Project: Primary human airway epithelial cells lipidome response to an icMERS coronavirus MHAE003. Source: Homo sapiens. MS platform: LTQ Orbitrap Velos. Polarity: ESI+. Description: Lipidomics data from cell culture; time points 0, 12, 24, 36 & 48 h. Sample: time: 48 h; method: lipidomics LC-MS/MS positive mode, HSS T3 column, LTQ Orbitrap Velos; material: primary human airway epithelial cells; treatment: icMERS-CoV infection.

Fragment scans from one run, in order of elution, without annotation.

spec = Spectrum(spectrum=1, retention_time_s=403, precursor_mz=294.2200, mass=[106.9111, 123.0792, 124.0845, 124.1217, 149.0600, 150.0644, 164.1072, 209.1277, 210.1327, 211.1356, 222.1974, 262.2278, 276.1519, 276.1975], height=[270, 283, 277, 203, 296, 238, 242, 412, 940, 244, 390, 336, 423, 999])

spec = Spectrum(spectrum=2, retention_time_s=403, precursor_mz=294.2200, mass=[124.1229, 164.0848, 209.2175, 210.2152, 216.2371, 236.2865, 237.2276, 238.2580, 240.2993, 248.3014, 249.2508, 262.2996, 276.2881, 277.3073], height=[83, 107, 72, 220, 86, 113, 78, 87, 174, 81, 230, 161, 999, 116])

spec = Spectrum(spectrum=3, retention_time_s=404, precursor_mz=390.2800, mass=[99.1034, 113.0468, 123.0734, 151.1661, 169.1782, 277.3241, 289.2365, 306.3311, 318.3567, 327.1966, 334.2910, 345.4026, 372.3607, 373.3640], height=[75, 74, 71, 87, 384, 97, 74, 135, 83, 247, 92, 134, 999, 256])

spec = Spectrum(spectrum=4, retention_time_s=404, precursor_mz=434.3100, mass=[123.1587, 125.1053, 332.4085, 333.3173, 334.2325, 371.3742, 376.4610, 388.3848, 389.3808, 390.3249, 399.4374, 402.4771, 416.4236, 417.3630], height=[37, 25, 43, 999, 49, 57, 33, 45, 717, 25, 26, 25, 167, 102])

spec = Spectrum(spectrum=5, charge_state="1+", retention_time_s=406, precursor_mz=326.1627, mass=[180.1086, 182.1808, 219.1184, 223.9971, 243.2995, 244.2638, 251.3172, 252.3177, 255.9248, 263.3318, 268.3005, 281.3298, 296.3135, 308.3800], height=[38, 56, 86, 41, 571, 52, 54, 133, 35, 94, 216, 123, 104, 999])

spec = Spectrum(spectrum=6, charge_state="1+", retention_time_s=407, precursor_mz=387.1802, mass=[97.0887, 105.0906, 119.0509, 127.0622, 145.0204, 233.1570, 245.1640, 263.1527, 265.2378, 281.2077, 341.3684, 368.3641, 369.3341, 370.2863], height=[48, 999, 70, 149, 46, 78, 40, 174, 114, 496, 31, 39, 151, 51])

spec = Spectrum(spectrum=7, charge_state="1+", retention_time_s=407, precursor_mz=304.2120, mass=[99.0803, 113.0594, 121.1007, 127.0753, 149.0590, 150.0622, 164.1062, 185.8264, 211.1322, 220.1077, 230.1165, 234.1356, 286.1498, 286.1793], height=[279, 999, 502, 189, 610, 207, 293, 193, 764, 278, 681, 201, 260, 844])

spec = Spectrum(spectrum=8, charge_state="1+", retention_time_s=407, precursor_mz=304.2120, mass=[109.1344, 111.1331, 124.8918, 179.2147, 185.2333, 188.0849, 191.2393, 197.2001, 201.9719, 211.2581, 238.2318, 286.3242, 289.3460, 296.0898], height=[33, 99, 52, 46, 67, 24, 97, 23, 30, 256, 55, 999, 31, 39])

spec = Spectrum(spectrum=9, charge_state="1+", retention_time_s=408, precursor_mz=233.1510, mass=[111.0750, 119.0526, 135.1539, 147.1254, 149.1367, 169.2004, 173.1692, 175.2024, 177.1908, 187.2350, 189.1714, 205.1541, 215.2014, 215.8781], height=[159, 63, 80, 55, 100, 109, 162, 159, 144, 321, 189, 366, 999, 168])

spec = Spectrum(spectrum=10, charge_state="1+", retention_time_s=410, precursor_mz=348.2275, mass=[97.1253, 99.1219, 157.1987, 245.2855, 264.2378, 267.3151, 274.2514, 285.3364, 305.7211, 312.3805, 330.3846, 331.3398], height=[29, 39, 26, 27, 248, 62, 84, 105, 25, 39, 999, 86])

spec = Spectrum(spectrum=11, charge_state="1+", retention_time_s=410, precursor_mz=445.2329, mass=[295.3198, 313.3881, 364.4448, 370.3104, 371.3883, 376.4474, 385.4301, 387.4433, 400.4699, 401.7068, 409.2043, 413.3988, 427.3620, 429.2939], height=[923, 180, 143, 111, 195, 371, 227, 262, 369, 103, 144, 338, 699, 999])

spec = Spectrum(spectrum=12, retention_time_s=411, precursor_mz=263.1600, mass=[121.0283, 149.0595, 173.0958, 175.1115, 189.0908, 189.1273, 201.1271, 203.1065, 217.1221, 217.1579, 235.1326, 245.1168, 245.1534, 263.1634], height=[86, 999, 73, 104, 277, 114, 290, 70, 110, 83, 82, 72, 82, 532])

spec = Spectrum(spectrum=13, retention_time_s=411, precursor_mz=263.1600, mass=[113.1294, 132.1598, 141.1231, 149.1466, 175.1796, 177.2189, 187.1938, 189.1815, 201.2563, 203.2253, 205.2135, 231.1814, 235.2228, 235.9549], height=[107, 87, 82, 999, 76, 162, 70, 318, 514, 206, 206, 93, 576, 88])

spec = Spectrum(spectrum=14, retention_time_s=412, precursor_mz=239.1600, mass=[113.1510, 116.1564, 123.1363, 127.1526, 140.1796, 149.1472, 161.1779, 163.1902, 179.1877, 183.1627, 203.2287, 207.2242, 221.2829, 222.2148], height=[24, 64, 66, 143, 226, 20, 43, 72, 51, 35, 120, 33, 999, 150])

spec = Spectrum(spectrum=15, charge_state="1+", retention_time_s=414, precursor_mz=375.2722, mass=[100.1311, 191.1875, 209.1923, 277.2648, 293.2916, 313.2740, 325.3335, 331.3865, 341.3473, 344.2921, 346.4097, 358.3385, 359.2477, 361.4148], height=[142, 199, 999, 375, 68, 159, 63, 145, 142, 56, 60, 674, 281, 77])

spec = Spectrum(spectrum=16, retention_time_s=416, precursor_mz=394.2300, mass=[165.0882, 195.0983, 207.1120, 241.1405, 275.1752, 291.1936, 308.1965, 310.1757, 318.1808, 323.2183, 331.2377, 348.2277, 349.2309, 376.1785], height=[140, 147, 130, 168, 353, 999, 730, 416, 803, 273, 312, 292, 876, 333])

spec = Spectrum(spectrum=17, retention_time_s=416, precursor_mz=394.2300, mass=[292.2734, 308.3271, 318.3067, 319.0058, 323.3344, 331.3209, 348.3934, 349.3573, 375.3972, 376.3786, 377.4118], height=[32, 125, 999, 83, 58, 62, 196, 166, 37, 220, 28])

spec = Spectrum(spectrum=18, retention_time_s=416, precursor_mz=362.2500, mass=[99.0437, 261.1541, 278.0632, 279.0470, 288.0481, 291.1943, 292.1993, 320.1975, 344.1122, 344.1991], height=[108, 142, 986, 999, 185, 105, 451, 249, 130, 404])

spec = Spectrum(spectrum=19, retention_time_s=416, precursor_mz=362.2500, mass=[99.1030, 123.1294, 169.1559, 260.2533, 261.2604, 279.1591, 292.3301, 299.2872, 304.3666, 320.3324, 327.3377, 343.3608, 344.3438, 345.2981], height=[58, 95, 122, 133, 146, 145, 48, 97, 60, 47, 36, 78, 999, 190])

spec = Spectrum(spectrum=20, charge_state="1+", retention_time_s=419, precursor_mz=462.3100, mass=[140.1525, 323.3530, 365.3445, 387.3267, 388.3318, 399.3111, 414.2411, 417.3564, 426.3358, 427.3949, 430.4426, 443.5184, 444.4117, 445.3083], height=[84, 214, 175, 999, 79, 354, 149, 236, 103, 82, 70, 64, 878, 440])

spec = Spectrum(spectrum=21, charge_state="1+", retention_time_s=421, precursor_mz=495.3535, mass=[372.3748, 390.4767, 408.3871, 432.4837, 435.4048, 437.4371, 439.4007, 448.5048, 449.4467, 450.3722, 459.1989, 463.4091, 477.5108, 478.5332], height=[180, 55, 999, 70, 71, 119, 105, 67, 40, 72, 60, 67, 231, 64])

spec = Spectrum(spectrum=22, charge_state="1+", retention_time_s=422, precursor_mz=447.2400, mass=[289.3440, 345.3084, 384.3915, 386.6903, 388.3857, 389.4722, 400.4174, 401.6716, 402.4532, 403.4274, 415.4273, 429.4691, 430.4168, 431.2827], height=[41, 36, 65, 25, 115, 59, 40, 91, 999, 34, 59, 155, 55, 90])

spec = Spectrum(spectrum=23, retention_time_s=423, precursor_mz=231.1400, mass=[119.1422, 135.1293, 138.1461, 147.1904, 149.1277, 159.1212, 163.2051, 173.1808, 175.0967, 185.1095, 187.1988, 203.2407, 213.2409, 214.2334], height=[48, 259, 25, 39, 234, 31, 25, 273, 804, 126, 371, 999, 476, 45])

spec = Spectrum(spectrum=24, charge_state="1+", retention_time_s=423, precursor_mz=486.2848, mass=[195.2041, 267.1837, 387.3793, 388.2443, 405.4983, 411.4242, 412.4900, 425.4373, 426.4460, 428.4503, 441.4406, 467.4846, 468.4811, 469.4706], height=[47, 45, 999, 46, 45, 80, 52, 177, 83, 321, 57, 84, 243, 106])

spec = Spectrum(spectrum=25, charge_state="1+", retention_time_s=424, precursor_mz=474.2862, mass=[140.1747, 197.2177, 281.2633, 335.3762, 341.3880, 361.4297, 362.4368, 387.3208, 399.4028, 411.4086, 413.4533, 414.4554, 456.4430, 457.4084], height=[65, 60, 55, 73, 93, 72, 250, 999, 55, 62, 153, 77, 108, 66])

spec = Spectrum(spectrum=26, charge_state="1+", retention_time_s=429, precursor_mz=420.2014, mass=[284.3284, 292.3580, 334.8016, 361.4461, 362.3873, 375.4455, 376.4234, 385.3763, 386.3745, 388.1525, 389.3700, 402.4727, 403.4499, 404.3538], height=[43, 111, 39, 65, 72, 114, 999, 76, 52, 30, 115, 54, 421, 416])

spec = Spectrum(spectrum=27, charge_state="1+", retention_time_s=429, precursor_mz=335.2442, mass=[191.2239, 205.2010, 223.2610, 233.2780, 247.3114, 250.2871, 251.2600, 252.1229, 277.3388, 279.3284, 303.2968, 307.3587, 317.3629, 318.3221], height=[29, 37, 38, 130, 44, 92, 483, 41, 156, 51, 82, 113, 999, 67])

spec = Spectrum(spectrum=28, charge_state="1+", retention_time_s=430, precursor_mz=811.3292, mass=[208.1534, 393.2814, 409.2821, 425.2349, 443.3225, 535.5564, 545.4124, 559.5794, 712.8137, 751.5884, 775.5880, 779.6959, 793.6812, 794.6652], height=[195, 124, 678, 999, 139, 130, 168, 124, 140, 170, 189, 329, 581, 241])

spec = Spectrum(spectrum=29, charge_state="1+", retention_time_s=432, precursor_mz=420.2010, mass=[283.2170, 292.3658, 320.3887, 336.3057, 360.3245, 374.3628, 375.3942, 385.1778, 388.4138, 389.4777, 401.4655, 402.4299, 403.2967, 403.9438], height=[148, 248, 40, 58, 40, 177, 264, 126, 193, 130, 44, 394, 999, 53])

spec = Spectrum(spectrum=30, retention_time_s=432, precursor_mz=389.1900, mass=[105.1052, 106.1149, 107.1279, 127.0322, 263.1780, 264.2464, 265.2487, 266.2432, 267.2651, 281.2688, 282.2719, 283.2486, 333.3264, 371.4204], height=[999, 652, 124, 106, 53, 114, 147, 72, 71, 80, 221, 351, 154, 94])

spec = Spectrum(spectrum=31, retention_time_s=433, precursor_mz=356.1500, mass=[183.2364, 256.3185, 273.2122, 282.2463, 283.2543, 293.2727, 296.3054, 298.3097, 300.2485, 310.3617, 311.2764, 337.3287, 338.3550, 339.2731], height=[131, 76, 102, 119, 84, 479, 105, 76, 115, 81, 736, 146, 999, 454])

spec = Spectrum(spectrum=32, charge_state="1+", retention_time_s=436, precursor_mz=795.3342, mass=[409.3076, 411.1923, 481.4674, 513.3914, 525.2356, 661.6516, 665.6774, 675.6041, 721.6211, 735.8794, 759.5598, 763.4601, 776.9015, 777.8969], height=[999, 93, 91, 145, 95, 95, 161, 204, 148, 107, 119, 206, 115, 111])

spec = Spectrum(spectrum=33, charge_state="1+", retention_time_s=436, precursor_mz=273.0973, mass=[149.1032, 201.1425, 203.1340, 213.1089, 213.8593, 215.1746, 217.2256, 229.1844, 231.2010, 245.2264, 255.2528], height=[26, 22, 133, 999, 55, 64, 41, 42, 63, 92, 274])

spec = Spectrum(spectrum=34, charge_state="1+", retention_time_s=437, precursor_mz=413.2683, mass=[105.1088, 202.1992, 312.9368, 313.8221, 326.1871, 349.3581, 353.3907, 355.3610, 367.3567, 368.2870, 381.4023, 394.3364, 395.3791, 396.2744], height=[89, 182, 813, 109, 492, 100, 150, 127, 149, 999, 136, 276, 668, 351])

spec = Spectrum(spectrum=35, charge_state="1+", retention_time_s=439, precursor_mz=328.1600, mass=[119.1590, 179.1331, 221.8214, 244.1443, 245.1449, 255.2108, 256.2647, 268.2698, 270.3340, 281.2214, 283.2936, 293.3249, 310.3373, 311.2729], height=[76, 263, 98, 82, 622, 156, 293, 179, 140, 79, 317, 305, 999, 825])

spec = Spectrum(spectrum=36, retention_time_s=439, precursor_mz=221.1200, mass=[121.0647, 135.0804, 149.0596, 149.0959, 151.0752, 163.1116, 165.0544, 165.0910, 175.1116, 177.0909, 179.0702, 193.0858, 203.1065, 221.1170], height=[95, 45, 68, 80, 50, 37, 41, 48, 70, 65, 51, 513, 468, 999])

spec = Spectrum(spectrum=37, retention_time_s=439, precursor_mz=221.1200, mass=[99.1038, 119.1578, 133.1566, 161.1945, 163.2052, 165.1881, 179.2047, 193.1744, 203.2149], height=[44, 26, 23, 39, 75, 58, 83, 173, 999])

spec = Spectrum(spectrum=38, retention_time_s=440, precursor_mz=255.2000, mass=[113.1062, 131.1201, 140.1688, 154.1812, 195.2019, 195.8503, 197.1743, 227.2021, 237.2580, 237.9032], height=[68, 22, 52, 117, 203, 31, 21, 32, 999, 160])

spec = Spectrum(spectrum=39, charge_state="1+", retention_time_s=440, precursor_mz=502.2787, mass=[116.1267, 255.3048, 387.3715, 401.4773, 402.4741, 425.5229, 441.5427, 442.4462, 444.5017, 456.5327, 470.4770, 483.5482, 484.5666, 485.5577], height=[952, 68, 90, 999, 355, 69, 78, 109, 96, 75, 112, 95, 440, 216])

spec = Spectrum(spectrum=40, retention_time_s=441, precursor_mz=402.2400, mass=[216.2322, 255.2166, 265.2612, 266.2070, 267.3010, 300.3330, 318.3738, 339.3336, 357.3120, 367.4508, 370.4073, 383.4012, 384.3627, 385.2771], height=[33, 45, 165, 218, 40, 47, 42, 233, 267, 115, 48, 62, 669, 999])

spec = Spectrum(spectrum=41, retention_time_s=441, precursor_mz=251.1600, mass=[123.1115, 129.1676, 149.1629, 154.1525, 167.0660, 175.1634, 187.2162, 191.2289, 193.2169, 195.1925, 205.1296, 215.2427, 233.2090, 234.0726], height=[306, 61, 58, 56, 101, 60, 70, 137, 76, 78, 78, 133, 999, 89])

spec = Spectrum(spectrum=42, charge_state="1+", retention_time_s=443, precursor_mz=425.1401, mass=[229.1786, 277.2804, 278.2817, 279.3138, 289.2050, 308.2982, 309.3002, 323.3503, 351.3035, 365.3652, 379.3974, 380.3392, 406.3308, 407.3642], height=[117, 437, 999, 311, 185, 156, 216, 115, 149, 228, 321, 187, 237, 672])

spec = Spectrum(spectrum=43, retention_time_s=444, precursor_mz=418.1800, mass=[101.0597, 105.0698, 111.0440, 121.0646, 129.0544, 147.0650, 183.1011, 201.1118, 255.1580, 267.1220, 311.1482, 329.1591, 373.2315, 401.2166], height=[59, 370, 192, 142, 293, 106, 180, 999, 61, 35, 67, 182, 51, 434])

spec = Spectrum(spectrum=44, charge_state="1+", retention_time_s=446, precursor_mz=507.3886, mass=[376.3918, 408.3733, 443.4256, 444.4357, 445.1649, 462.3985, 489.4705, 490.4095, 498.5613], height=[290, 31, 55, 999, 40, 381, 43, 22, 39])

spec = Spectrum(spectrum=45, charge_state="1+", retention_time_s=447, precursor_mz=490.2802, mass=[387.3946, 390.4643, 391.4436, 414.4574, 427.5008, 429.4206, 430.4749, 432.4544, 445.4849, 455.4370, 458.5533, 460.4345, 472.5319, 473.4064], height=[194, 430, 284, 215, 337, 200, 221, 535, 230, 295, 241, 221, 999, 560])

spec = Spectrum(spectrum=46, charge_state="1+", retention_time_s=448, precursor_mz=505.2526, mass=[388.4067, 390.4349, 393.4735, 411.4081, 429.3305, 442.4508, 445.3910, 447.4295, 460.4685, 469.4851, 470.4117, 471.5193, 487.4941, 488.5099], height=[650, 307, 537, 847, 453, 277, 434, 502, 250, 192, 999, 205, 770, 264])

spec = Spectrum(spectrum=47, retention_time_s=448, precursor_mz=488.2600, mass=[123.1041, 383.4046, 387.4281, 388.4528, 401.4661, 402.4100, 407.4514, 425.3664, 428.4561, 430.4156, 443.5368, 453.4731, 470.5031, 471.4978], height=[156, 149, 399, 492, 169, 163, 220, 590, 214, 999, 207, 144, 896, 295])

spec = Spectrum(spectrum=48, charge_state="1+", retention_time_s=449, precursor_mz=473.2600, mass=[216.2621, 258.2117, 283.2864, 355.4265, 399.4810, 413.4994, 415.4349, 417.4149, 427.4283, 428.4264, 441.4763, 454.5196, 455.5035, 456.3578], height=[89, 105, 117, 99, 388, 999, 78, 100, 66, 192, 83, 87, 323, 118])

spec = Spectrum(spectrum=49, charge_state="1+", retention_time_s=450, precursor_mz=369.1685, mass=[111.1341, 119.1176, 185.1687, 203.1427, 215.1734, 233.1933, 249.2452, 250.1468, 263.2730, 309.3539, 311.3888, 333.3030, 337.3718, 351.4090], height=[149, 399, 196, 137, 142, 521, 999, 102, 430, 316, 118, 128, 175, 791])

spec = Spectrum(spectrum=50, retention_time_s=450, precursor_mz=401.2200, mass=[111.0924, 129.1044, 183.1856, 201.1808, 201.8288, 255.2686, 265.2593, 273.2767, 311.2735, 329.2522, 329.8781, 382.3855, 383.3835], height=[30, 72, 46, 934, 95, 43, 85, 24, 251, 999, 111, 24, 304])

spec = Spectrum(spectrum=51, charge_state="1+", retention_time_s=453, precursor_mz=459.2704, mass=[140.1508, 309.3305, 360.2979, 385.3972, 387.4141, 395.4207, 401.4005, 403.3127, 413.4002, 414.4315, 427.4848, 440.4489, 441.3880, 442.3593], height=[308, 462, 247, 179, 573, 248, 224, 595, 344, 497, 265, 258, 999, 442])

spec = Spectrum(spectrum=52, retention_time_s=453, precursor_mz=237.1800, mass=[113.1211, 114.0988, 123.1362, 149.1272, 151.1443, 168.1535, 175.1943, 179.2288, 181.1418, 191.1938, 195.1466, 201.2132, 219.2054, 219.9603], height=[97, 49, 25, 27, 32, 20, 30, 80, 50, 57, 136, 69, 999, 103])

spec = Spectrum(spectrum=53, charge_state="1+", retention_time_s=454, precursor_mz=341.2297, mass=[123.1462, 169.1986, 235.2902, 239.1837, 240.1875, 253.3204, 277.2437, 281.2924, 295.3548, 305.3444, 309.2513, 309.9341, 323.3269, 324.3021], height=[46, 51, 64, 73, 109, 145, 143, 58, 113, 305, 999, 147, 677, 49])

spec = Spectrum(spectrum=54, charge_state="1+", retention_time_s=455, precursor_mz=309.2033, mass=[123.1133, 140.1271, 225.1753, 233.2746, 235.2216, 236.2719, 237.2147, 251.3088, 263.3241, 267.2708, 271.8567, 277.2067, 291.2716, 292.2988], height=[40, 50, 51, 31, 47, 47, 32, 108, 52, 86, 47, 312, 999, 84])

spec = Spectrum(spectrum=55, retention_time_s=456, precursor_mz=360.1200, mass=[113.1299, 183.2210, 197.2539, 275.3422, 276.3047, 277.2512, 286.2780, 297.1995, 315.3144, 324.3601, 325.3810, 341.3544, 342.3602, 343.2850], height=[56, 80, 117, 61, 52, 279, 70, 290, 208, 105, 124, 208, 999, 384])

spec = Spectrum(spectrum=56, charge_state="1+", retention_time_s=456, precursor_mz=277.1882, mass=[109.1011, 123.0804, 137.0958, 149.0232, 149.0596, 189.0909, 203.1176, 217.0855, 217.1226, 231.1376, 233.1507, 245.1507, 259.1321, 259.2058], height=[41, 47, 56, 311, 370, 57, 42, 165, 51, 57, 52, 999, 108, 59])

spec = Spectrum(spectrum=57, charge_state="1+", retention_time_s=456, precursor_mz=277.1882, mass=[137.1376, 149.1334, 155.1234, 179.0986, 181.1919, 189.2227, 203.1862, 205.1076, 217.2672, 235.2933, 245.2830, 245.9884, 259.2833, 260.0008], height=[48, 369, 67, 46, 41, 60, 204, 151, 330, 97, 679, 88, 999, 105])

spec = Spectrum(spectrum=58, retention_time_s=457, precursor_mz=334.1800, mass=[222.1234, 250.1184, 306.1805, 334.1761], height=[21, 999, 29, 629])

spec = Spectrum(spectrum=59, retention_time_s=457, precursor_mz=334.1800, mass=[250.1668, 251.1148, 302.2905, 306.2206, 316.2728, 317.2707], height=[999, 103, 22, 139, 159, 28])

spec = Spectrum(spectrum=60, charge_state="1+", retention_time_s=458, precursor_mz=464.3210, mass=[334.6953, 335.3122, 352.3907, 376.2346, 388.3961, 389.3752, 390.4397, 401.3298, 406.3961, 413.9384, 419.3601, 446.4404, 447.3179, 455.9283], height=[324, 160, 355, 140, 999, 245, 200, 296, 401, 197, 417, 454, 432, 143])

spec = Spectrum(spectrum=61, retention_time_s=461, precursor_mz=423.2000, mass=[259.1806, 277.1909, 377.2628, 378.2655, 423.1989], height=[13, 632, 96, 58, 999])

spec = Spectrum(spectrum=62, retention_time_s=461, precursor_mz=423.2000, mass=[277.3436, 350.3863, 377.4296, 378.3920, 379.1829, 405.4416, 406.4484], height=[999, 22, 437, 347, 25, 55, 42])

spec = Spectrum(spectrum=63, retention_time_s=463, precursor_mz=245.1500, mass=[119.0656, 149.1146, 171.1432, 173.1902, 175.1743, 187.1882, 189.1699, 199.2191, 201.1985, 203.1584, 203.8114, 217.2590, 227.2634, 228.2761], height=[899, 242, 85, 181, 186, 346, 321, 105, 338, 999, 66, 668, 906, 328])

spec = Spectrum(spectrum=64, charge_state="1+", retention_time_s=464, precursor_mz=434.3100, mass=[105.0698, 106.0732, 107.0764, 121.0646, 122.0682, 129.0543, 130.0583, 147.0656, 148.0691, 245.1502, 267.1211, 376.2590, 387.2505, 434.3134], height=[999, 582, 118, 312, 178, 53, 29, 59, 30, 67, 32, 186, 49, 98])

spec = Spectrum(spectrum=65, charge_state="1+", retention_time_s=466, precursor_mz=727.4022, mass=[277.2556, 309.3572, 341.3183, 352.4348, 409.3494, 651.7206, 669.6469, 691.6196, 692.5985, 695.4443, 708.7526, 709.6318, 710.6293, 718.3425], height=[222, 424, 999, 206, 127, 86, 207, 105, 126, 239, 99, 230, 102, 312])

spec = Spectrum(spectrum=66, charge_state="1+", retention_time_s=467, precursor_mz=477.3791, mass=[277.2957, 337.3799, 348.4170, 349.4162, 364.4217, 365.3871, 376.4048, 377.3907, 378.3721, 419.4188, 432.3125, 441.4428, 459.4461, 460.3683], height=[68, 29, 91, 33, 289, 76, 999, 779, 186, 46, 68, 26, 69, 38])

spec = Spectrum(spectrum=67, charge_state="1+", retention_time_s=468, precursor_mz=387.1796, mass=[97.0808, 105.1231, 109.0685, 119.0687, 127.0275, 137.1391, 145.0961, 203.1516, 233.1456, 245.2081, 263.1941, 265.2093, 281.1861, 369.3837], height=[29, 999, 26, 48, 135, 27, 40, 21, 42, 29, 165, 107, 443, 47])

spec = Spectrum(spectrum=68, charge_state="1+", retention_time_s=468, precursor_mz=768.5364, mass=[391.7225, 394.3596, 453.7169, 518.4082, 562.3889, 579.5096, 612.2675, 687.5927, 711.0111, 715.7479, 733.6210, 742.3597, 750.7700, 751.8011], height=[284, 181, 142, 124, 118, 133, 175, 199, 158, 175, 114, 175, 999, 731])

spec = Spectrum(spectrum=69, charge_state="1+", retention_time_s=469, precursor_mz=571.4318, mass=[124.1638, 139.1689, 195.2219, 196.2179, 196.9109, 371.3335], height=[313, 23, 86, 999, 113, 221])

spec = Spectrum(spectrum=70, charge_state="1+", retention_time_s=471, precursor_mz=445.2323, mass=[116.1492, 123.1285, 161.0513, 180.9719, 196.2373, 222.0941, 239.1555, 385.3993, 388.8966, 402.3489, 403.4250, 413.3548, 427.6920, 429.1770], height=[104, 144, 172, 148, 269, 137, 93, 433, 80, 709, 268, 275, 362, 999])

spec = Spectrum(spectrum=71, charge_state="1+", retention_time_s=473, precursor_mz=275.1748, mass=[137.1556, 189.2278, 201.2460, 203.2350, 207.0422, 215.1515, 217.2356, 218.2155, 219.1941, 219.8952, 229.1578, 233.2668, 243.2125, 257.2483], height=[65, 66, 50, 24, 23, 57, 161, 143, 999, 116, 68, 110, 26, 600])

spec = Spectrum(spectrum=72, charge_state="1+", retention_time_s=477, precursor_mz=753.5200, mass=[376.3801, 377.3575, 378.3997], height=[570, 999, 580])

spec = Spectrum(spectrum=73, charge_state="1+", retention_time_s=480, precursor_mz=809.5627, mass=[362.4080, 376.4585, 407.3492, 412.3928, 416.4292, 432.4694, 433.3731, 434.4112, 539.8003, 611.5489, 625.1239, 756.6392, 777.6455, 791.8412], height=[68, 115, 65, 67, 242, 121, 237, 999, 58, 61, 75, 60, 83, 65])

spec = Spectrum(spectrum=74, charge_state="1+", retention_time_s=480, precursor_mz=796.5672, mass=[228.1931, 231.1795, 399.3541, 521.4437, 527.5171, 655.4811, 666.0228, 685.9783, 710.4358, 737.8088, 766.0616, 769.4497, 778.8119, 780.2178], height=[399, 502, 509, 399, 649, 629, 491, 450, 607, 438, 681, 502, 499, 999])

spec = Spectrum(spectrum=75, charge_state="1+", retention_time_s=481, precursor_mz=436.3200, mass=[209.1706, 335.6508, 373.3072, 376.3773, 377.4123, 404.4670, 418.3417, 419.3689], height=[43, 38, 21, 266, 999, 88, 146, 721])

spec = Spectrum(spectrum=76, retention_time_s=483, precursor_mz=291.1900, mass=[149.1483, 169.1879, 189.1381, 203.2515, 209.1956, 218.2666, 231.2090, 233.1766, 235.2551, 245.2285, 259.2091, 263.3011, 273.2809, 274.3115], height=[237, 125, 66, 80, 413, 66, 142, 107, 170, 187, 99, 120, 999, 344])

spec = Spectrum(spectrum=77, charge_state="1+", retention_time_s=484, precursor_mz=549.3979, mass=[98.0963, 156.1381, 174.1486, 376.2589], height=[84, 999, 615, 104])

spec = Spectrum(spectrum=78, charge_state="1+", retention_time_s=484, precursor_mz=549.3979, mass=[376.4324, 377.3954, 531.6003], height=[504, 24, 999])

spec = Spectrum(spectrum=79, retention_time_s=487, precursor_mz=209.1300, mass=[85.0089, 113.0693, 125.0228, 126.0862, 126.9834, 135.1433, 151.1443, 151.8672, 153.0348, 164.1525, 181.2111, 190.1438, 191.1993, 192.0262], height=[33, 70, 250, 999, 44, 72, 132, 54, 93, 24, 166, 31, 668, 115])

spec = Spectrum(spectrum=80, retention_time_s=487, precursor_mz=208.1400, mass=[88.0059, 138.1140, 149.1567, 151.1656, 152.1404, 165.2113, 166.1047, 167.2176, 170.1912, 190.1830], height=[159, 151, 210, 175, 191, 999, 503, 118, 241, 914])

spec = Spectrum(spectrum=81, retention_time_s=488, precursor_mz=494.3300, mass=[118.1608, 119.0847, 376.4367, 377.4345, 378.3401, 379.4353, 381.4366, 403.3300, 409.4039, 419.4944, 449.5233, 475.7008, 476.4951, 477.4689], height=[223, 999, 250, 122, 117, 59, 113, 28, 26, 43, 85, 35, 153, 72])

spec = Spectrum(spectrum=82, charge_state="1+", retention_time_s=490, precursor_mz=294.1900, mass=[125.0707, 126.0548, 127.0388, 127.0578, 192.1019, 209.1282, 210.1125, 210.1313, 211.1157, 219.1128, 220.1162, 275.1747, 276.1789, 294.1889], height=[6, 26, 8, 7, 8, 146, 119, 111, 63, 65, 41, 16, 23, 999])

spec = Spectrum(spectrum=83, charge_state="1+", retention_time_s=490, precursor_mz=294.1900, mass=[209.2133, 210.1963, 211.1633, 220.2703], height=[633, 999, 365, 68])

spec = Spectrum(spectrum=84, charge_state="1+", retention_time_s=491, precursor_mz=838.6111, mass=[463.5311, 631.8510, 650.9204, 653.8110, 699.5984, 740.8561, 749.7030, 751.7424, 775.1250, 803.5975, 806.7683, 820.5221, 821.4213, 829.8372], height=[530, 867, 847, 600, 441, 795, 452, 999, 463, 667, 447, 937, 632, 750])

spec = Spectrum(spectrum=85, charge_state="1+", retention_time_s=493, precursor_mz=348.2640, mass=[136.0614, 156.8467, 163.1112, 264.1337, 281.0648, 292.2013, 293.1672, 302.1732, 302.8485, 306.1807, 320.1900, 330.1943, 330.2569, 348.2637], height=[57, 6, 29, 156, 6, 140, 9, 10, 6, 85, 7, 8, 8, 999])

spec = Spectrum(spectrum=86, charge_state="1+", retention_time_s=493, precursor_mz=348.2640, mass=[136.1639, 181.0751, 255.2569, 264.2323, 265.2111, 286.9761, 292.3296, 303.3655, 306.3566, 320.3690, 325.0191, 329.6973, 331.4001, 332.2058], height=[58, 30, 32, 999, 106, 26, 760, 79, 626, 46, 32, 49, 303, 43])

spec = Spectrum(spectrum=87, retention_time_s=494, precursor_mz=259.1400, mass=[137.1509, 138.1560, 149.1924, 175.2099, 201.2408, 203.1965, 217.2047, 217.8546, 231.2246], height=[120, 30, 48, 22, 125, 320, 999, 98, 57])

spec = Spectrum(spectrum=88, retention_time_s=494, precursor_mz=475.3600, mass=[100.1120, 140.1431, 376.2589, 475.3599], height=[692, 31, 999, 175])

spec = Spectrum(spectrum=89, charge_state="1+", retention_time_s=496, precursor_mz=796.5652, mass=[421.5102, 428.0160, 476.3645, 569.5271, 597.5840, 599.8485, 604.7581, 676.6989, 691.8074, 735.7023, 754.7607, 778.7784, 779.7668, 796.5762], height=[742, 539, 338, 252, 135, 299, 210, 226, 363, 185, 135, 999, 242, 523])

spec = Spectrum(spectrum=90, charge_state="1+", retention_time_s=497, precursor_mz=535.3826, mass=[142.1224, 160.1329, 376.2589], height=[999, 542, 115])

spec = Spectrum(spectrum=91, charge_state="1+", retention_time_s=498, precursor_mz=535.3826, mass=[142.1040, 160.1634, 376.3611, 377.2444, 503.4400, 516.3556, 517.5190], height=[81, 126, 756, 33, 21, 22, 999])
